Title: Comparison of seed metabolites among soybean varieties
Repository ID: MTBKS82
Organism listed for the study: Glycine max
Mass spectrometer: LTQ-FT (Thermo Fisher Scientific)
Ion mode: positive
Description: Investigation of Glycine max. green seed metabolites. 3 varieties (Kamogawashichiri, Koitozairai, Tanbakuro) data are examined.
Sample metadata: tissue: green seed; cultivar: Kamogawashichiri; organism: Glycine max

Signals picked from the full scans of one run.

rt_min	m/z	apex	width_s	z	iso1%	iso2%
32.85	923.473	5.8e3	15	1	59	-
32.85	249.206	1.8e3	29	-	-	-
32.85	923.583	1.4e3	13	1	91	-
32.85	461.755	1.1e3	13	-	-	-
32.85	356.518	1.0e3	13	-	-	-
32.85	923.400	8.8e2	9	-	-	-
32.89	1069.346	6.1e3	22	3	127	-
32.89	1069.317	4.1e3	27	1	56	-
32.89	534.735	3.8e3	24	-	-	-
32.89	534.793	3.2e3	22	2	73	-
32.89	534.752	2.9e3	24	2	60	-
32.89	534.745	2.4e3	26	-	-	-
32.89	1071.696	2.0e3	19	-	-	-
32.89	356.509	1.9e3	22	3	72	-
32.89	1104.704	1.4e3	20	-	-	-
32.89	1069.148	1.2e3	24	-	-	-
32.89	767.458	1.1e3	15	-	-	-
32.89	356.531	9.3e2	11	-	-	-
32.92	534.727	3.5e3	19	2	55	-
32.92	228.196	3.0e3	15	-	-	-
32.92	1070.348	2.6e3	26	-	-	-
32.92	1070.757	2.4e3	24	-	-	-
32.92	376.019	1.7e3	15	-	-	-
32.92	535.313	1.7e3	19	-	-	-
32.92	534.711	1.4e3	22	-	-	-
32.92	1070.826	1.3e3	19	-	-	-
32.92	356.528	1.2e3	19	-	-	-
32.92	1070.882	8.5e2	17	-	-	-
32.96	1071.414	4.2e3	26	-	-	-
32.96	540.613	2.2e3	45	-	-	-
32.96	1102.748	1.7e3	26	-	-	-
32.96	1118.638	1.6e3	39	-	-	-
32.96	1118.552	9.9e2	37	-	-	-
32.96	534.829	8.7e2	19	-	-	-
32.99	1085.519	2.4e3	11	1	54	-
32.99	1069.894	1.1e3	29	-	-	-
32.99	609.321	9.4e2	19	-	-	-
32.99	1071.282	8.2e2	13	-	-	-
32.99	1071.068	7.9e2	18	-	-	-
33.03	1070.608	4.6e3	12	-	-	-
